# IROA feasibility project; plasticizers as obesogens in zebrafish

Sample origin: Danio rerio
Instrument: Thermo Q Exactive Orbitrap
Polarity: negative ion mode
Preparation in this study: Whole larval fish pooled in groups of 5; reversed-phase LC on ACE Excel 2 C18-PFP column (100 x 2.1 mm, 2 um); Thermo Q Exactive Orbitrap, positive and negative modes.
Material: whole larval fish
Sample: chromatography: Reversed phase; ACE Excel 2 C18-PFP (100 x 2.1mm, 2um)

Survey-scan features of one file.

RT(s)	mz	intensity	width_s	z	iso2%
933	112.979	2.3e4	9	-	-
934	163.063	2.2e4	4	-	-
935	92.928	3.1e4	113	-	-
938	92.007	5.8e4	11	-	-
940	224.028	2.6e4	3	-	-
940	241.055	1.0e5	3	1	-
940	581.138	7.7e4	3	1	38
940	91.022	5.6e4	4	-	-
940	571.111	3.8e4	3	1	70
940	285.065	2.3e4	3	1	9
941	223.028	1.4e5	3	-	-
941	297.047	2.8e4	4	-	-
942	148.051	2.0e4	4	-	-
944	91.030	2.7e4	5	-	-
944	327.233	2.9e4	3	1	-
945	856.607	3.4e4	161	-	-
945	92.007	5.7e4	7	-	-
945	801.545	2.7e4	94	-	-
946	91.030	2.5e4	3	-	-
948	227.202	9.7e4	3	1	-
948	295.189	3.6e4	3	1	-
951	92.007	5.7e4	5	-	-
953	91.030	3.0e4	9	-	-
954	112.989	5.2e4	3	-	-
957	92.025	1.5e5	12	-	-
957	800.545	5.7e4	97	-	-
958	455.206	2.8e4	92	-	-
959	457.184	6.3e4	5	-	-
960	92.007	5.8e4	7	-	-
962	91.030	3.1e4	14	-	-
962	112.979	2.2e4	3	-	-
963	774.533	2.9e4	33	-	-
965	375.275	2.6e4	3	1	-
965	253.217	5.7e4	3	1	-
965	365.246	3.0e4	4	1	36
965	92.007	5.5e4	4	-	-
968	748.522	2.0e4	20	1	-
969	112.979	2.6e4	5	-	-
971	386.197	6.0e4	3	1	-
973	109.041	8.2e4	2	1	-
973	145.052	6.5e4	1	1	-
973	110.036	4.3e4	4	-	-
973	136.051	4.3e4	2	-	-
973	122.036	4.2e4	2	-	-
973	163.063	3.9e4	1	-	-
973	132.057	3.7e4	2	-	-
973	124.051	3.2e4	2	-	-
973	148.051	2.7e4	3	-	-
973	159.067	2.1e4	1	-	-
973	147.067	2.0e4	2	-	-
974	279.232	4.8e4	3	1	-
974	523.155	3.1e4	6	-	-
977	91.030	3.5e4	15	-	-
977	148.051	2.1e4	3	-	-
978	426.923	2.4e4	123	-	-
980	407.204	2.0e4	6	-	-
980	92.007	5.9e4	20	-	-
980	112.979	2.4e4	5	-	-
981	351.252	2.3e4	9	-	-
981	283.263	1.1e5	8	1	-
982	92.025	1.1e5	2	-	-
982	445.177	1.9e4	103	-	-
984	825.550	8.5e4	37	-	-
990	715.515	4.2e4	21	-	-
991	92.007	5.8e4	11	-	-
994	714.508	9.3e4	22	-	-
994	92.928	3.1e4	21	-	-
996	892.535	2.2e4	48	-	-
996	499.211	5.5e4	144	-	-
996	494.912	2.2e4	111	-	-
997	893.409	2.0e4	71	-	-
998	741.527	3.9e4	17	1	-
999	384.937	9.3e4	242	-	-
1000	416.894	2.0e4	106	-	-
1000	92.007	5.8e4	4	-	-
1001	740.523	7.8e4	19	-	-
1002	655.160	1.0e5	3	1	44
1002	91.022	6.7e4	3	-	-
1002	297.047	4.2e4	3	1	13
1002	166.040	3.5e4	5	1	-
1002	645.129	5.3e4	3	1	70
1002	211.046	2.0e4	4	-	-
1006	429.303	3.3e4	8	1	-
1008	510.879	3.1e4	96	-	-
1008	112.955	2.0e4	184	-	-
1009	452.921	6.6e4	226	-	-
1010	89.024	2.7e4	35	-	-
1010	118.992	5.8e4	114	-	-
1010	112.979	2.9e4	5	-	-
1012	136.863	7.3e4	176	-	-
1012	442.892	4.2e4	118	-	-
1012	298.886	2.7e4	29	-	-
1012	238.931	1.1e5	112	-	-
1012	374.907	5.9e4	112	-	-
1012	83.036	2.9e4	48	-	-
1012	588.895	2.2e4	72	-	-
1012	578.868	2.0e4	34	-	-
1012	927.376	2.0e4	39	-	-
1013	306.918	9.3e4	201	-	-
1013	112.998	7.6e4	19	-	-
1013	137.987	2.1e4	37	-	-
1013	84.990	2.0e4	37	-	-
1014	113.989	1.0e5	333	-	-
1014	894.549	3.2e4	17	-	-
1014	208.014	2.4e4	58	-	-
1014	121.944	4.7e4	32	-	-
1014	172.941	1.9e4	31	-	-
1014	92.007	6.5e4	15	-	-
1014	197.963	6.2e4	27	-	-
1014	308.917	3.4e4	111	-	-
1014	925.383	2.7e4	45	-	-
1015	249.964	2.0e4	47	-	-
1015	104.954	1.3e5	106	-	-
1016	141.067	6.6e4	82	-	-
1016	364.878	2.2e4	29	-	-
1016	92.928	4.3e4	20	-	-
1016	228.902	2.6e4	27	-	-
1016	790.499	2.2e4	9	-	-
1017	119.947	1.3e5	173	-	-
1017	170.944	5.2e4	104	-	-
1017	149.994	1.2e5	115	-	-
1017	162.982	8.0e4	99	-	-
1017	376.903	2.0e4	38	-	-
1017	100.961	1.0e5	124	-	-
1018	723.514	8.2e4	10	1	4
1018	240.928	3.6e4	101	-	-
1018	296.890	3.7e4	96	-	-
1019	520.909	3.9e4	118	-	-
1019	141.923	2.4e4	20	1	-
1019	92.007	5.5e4	3	-	-
1019	94.924	2.9e4	27	-	-
1019	144.992	2.5e4	112	-	-
1020	127.015	2.5e4	19	-	-
1020	154.037	2.0e4	22	-	-
1020	112.953	2.0e4	17	-	-
1020	100.933	3.8e4	3	-	-
1020	748.527	8.7e4	4	-	-
1020	816.528	2.2e4	13	-	-
1020	115.920	2.1e4	4	-	-
1020	926.385	2.0e4	39	-	-
1021	123.056	1.4e5	1	-	-
1021	113.035	1.1e5	2	-	-
1021	162.067	8.4e4	1	-	-
1021	187.063	7.8e4	2	-	-
1021	96.020	6.2e4	2	-	-
1021	146.072	5.6e4	1	-	-
1021	185.083	3.1e4	2	-	-
1021	162.078	3.0e4	2	-	-
1021	175.062	1.2e5	3	-	-
1021	160.052	1.1e5	3	-	-
1021	126.031	8.8e4	2	-	-
1021	96.009	8.7e4	2	-	-
1021	190.073	5.6e4	1	-	-
1021	173.083	4.2e4	2	-	-
1021	175.026	3.2e4	2	-	-
1021	190.037	2.4e4	1	-	-
1021	151.039	2.1e4	5	-	-
1021	199.073	1.4e5	2	-	-
1021	148.039	1.4e5	3	-	-
1021	186.042	1.2e5	3	-	-
1021	137.047	1.1e5	4	-	-
1021	166.016	8.6e4	2	-	-
1021	148.063	8.5e4	2	-	-
1021	164.034	8.5e4	3	-	-
1021	162.043	7.9e4	2	-	-
1021	173.059	7.3e4	2	-	-
1021	165.020	6.9e4	1	-	-
1021	160.027	6.7e4	3	-	-
1021	151.026	6.4e4	2	-	-
1021	163.026	6.0e4	2	-	-
1021	177.042	5.8e4	2	-	-
1021	164.046	5.8e4	4	-	-
1021	169.027	5.7e4	3	-	-
1021	213.053	5.1e4	2	-	-
1021	187.074	5.0e4	2	-	-
1021	215.068	4.7e4	2	-	-
1021	148.015	4.6e4	2	-	-
1021	225.089	3.9e4	3	-	-
1021	201.053	3.5e4	2	-	-
1021	226.085	3.5e4	1	-	-
1021	222.053	3.3e4	2	-	-
1021	150.042	3.3e4	1	-	-
1021	164.058	3.2e4	1	-	-
1021	186.066	3.1e4	2	-	-
1021	212.069	3.1e4	1	-	-
1021	167.024	3.1e4	2	-	-
1021	201.066	3.0e4	1	-	-
1021	204.053	2.9e4	1	-	-
1021	193.027	2.9e4	2	-	-
1021	187.038	2.7e4	1	-	-
1021	192.032	2.5e4	2	-	-
1021	192.053	2.5e4	1	-	-
1021	211.073	1.5e5	3	-	-
1021	185.058	1.4e5	3	-	-
1021	123.044	1.3e5	3	-	-
1021	94.041	1.2e5	4	-	-
1021	135.068	1.2e5	3	-	-
1021	176.057	1.2e5	2	-	-
1021	155.024	1.1e5	4	-	-
1021	184.051	9.9e4	3	-	-
1021	150.055	9.0e4	3	-	-
1021	200.057	8.1e4	3	-	-
1021	137.035	7.6e4	3	-	-
1021	187.050	6.7e4	2	-	-
1021	148.027	6.0e4	3	-	-
1021	210.066	5.9e4	4	-	-
1021	151.063	5.6e4	2	-	-
1021	181.027	5.4e4	2	-	-
1021	183.067	5.2e4	5	-	-
1021	227.068	4.3e4	1	-	-
1021	189.065	3.2e4	2	-	-
1021	153.020	3.2e4	3	-	-
1021	94.012	2.9e4	3	-	-
1021	178.050	2.8e4	1	-	-
1021	171.019	2.5e4	1	-	-
1021	199.037	2.3e4	3	-	-
1021	175.038	2.0e4	2	-	-
1022	80.025	1.3e5	4	-	-
1022	138.031	1.2e5	4	-	-
1022	121.004	1.2e5	5	-	-
1022	113.014	1.1e5	5	-	-
1022	127.018	1.1e5	5	-	-
1022	136.015	1.0e5	3	-	-
1022	180.032	9.8e4	2	-	-
1022	198.078	9.4e4	4	-	-
1022	162.055	8.3e4	4	-	-
1022	171.031	7.2e4	3	-	-
1022	135.020	7.1e4	4	-	-
1022	159.043	6.7e4	2	-	-
1022	140.013	6.6e4	4	-	-
1022	154.041	6.5e4	4	-	-
1022	194.047	6.5e4	4	-	-
1022	198.042	6.3e4	2	-	-
1022	161.035	6.1e4	3	-	-
1022	185.047	6.1e4	2	-	-
1022	221.058	5.5e4	2	-	-
1022	173.035	5.2e4	3	-	-
1022	236.069	4.9e4	1	-	-
1022	183.031	4.5e4	1	-	-
1022	174.055	4.4e4	2	-	-
1022	137.023	3.5e4	2	-	-
1022	193.039	3.3e4	1	-	-
1022	179.036	3.3e4	2	-	-
1022	212.058	3.2e4	2	-	-
1022	138.010	3.1e4	1	-	-
1022	208.050	2.9e4	3	-	-
1022	111.033	2.8e4	2	-	-
1022	101.014	2.7e4	3	-	-
1022	201.089	2.5e4	1	-	-
1022	206.047	2.4e4	1	-	-
1022	179.024	2.2e4	2	-	-
1022	250.085	2.2e4	2	-	-
1022	196.063	1.4e5	4	-	-
1022	168.044	1.4e5	5	-	-
1022	181.052	8.0e4	4	-	-
1022	175.051	7.3e4	2	-	-
1022	195.055	4.7e4	2	-	-
1022	162.031	4.6e4	2	-	-
1022	189.042	4.3e4	3	-	-
1022	207.042	4.1e4	2	-	-
1022	208.063	3.9e4	2	-	-
1022	185.034	3.5e4	2	-	-
1022	153.033	3.4e4	2	-	-
1022	157.040	1.5e5	4	-	-
1022	174.079	1.2e5	3	-	-
1022	209.058	1.1e5	3	-	-
1022	173.071	1.0e5	3	-	-
1022	171.043	9.9e4	4	-	-
1022	185.071	7.7e4	4	-	-
1022	223.073	6.2e4	3	-	-
1022	196.050	6.1e4	3	-	-
1022	179.057	5.3e4	3	-	-
1022	84.009	5.3e4	16	-	-
1022	213.090	4.8e4	3	-	-
1022	224.069	3.9e4	2	-	-
1022	150.050	3.5e4	2	-	-
1022	210.053	3.4e4	3	-	-
1022	238.085	3.3e4	3	-	-
1022	235.074	2.4e4	2	-	-
1022	186.054	2.3e4	3	-	-
1022	146.060	1.1e5	4	-	-
1022	195.042	9.6e4	3	-	-
1022	84.022	9.0e4	2	-	-
1022	115.018	8.2e4	5	-	-
1022	198.066	7.5e4	3	-	-
1022	98.012	7.3e4	4	-	-
1022	123.007	7.0e4	3	-	-
1022	200.081	2.8e4	2	-	-
1022	198.053	2.2e4	2	-	-
1022	181.039	4.6e4	4	-	-
1022	76.006	4.3e4	5	-	-
1022	194.035	2.9e4	2	-	-
1023	77.014	8.5e4	6	-	-
1023	163.039	2.9e4	3	-	-
1023	102.022	1.1e5	5	-	-
1023	85.004	1.0e5	8	-	-
1023	91.006	6.5e4	2	-	-
1023	136.028	2.6e4	6	-	-
1023	224.081	2.3e4	1	-	-
1024	173.065	2.1e4	2	-	-
1024	133.060	2.5e4	3	-	-
1024	83.005	1.9e4	1	-	-
1025	117.010	3.9e4	1	-	-
1025	83.001	2.5e4	6	-	-
1025	80.974	3.2e4	9	-	-
1026	112.015	3.1e4	6	-	-
1026	87.019	6.4e4	6	-	-
1026	117.010	2.4e4	1	-	-
1028	96.032	3.7e4	3	-	-
1029	115.051	3.3e4	8	-	-
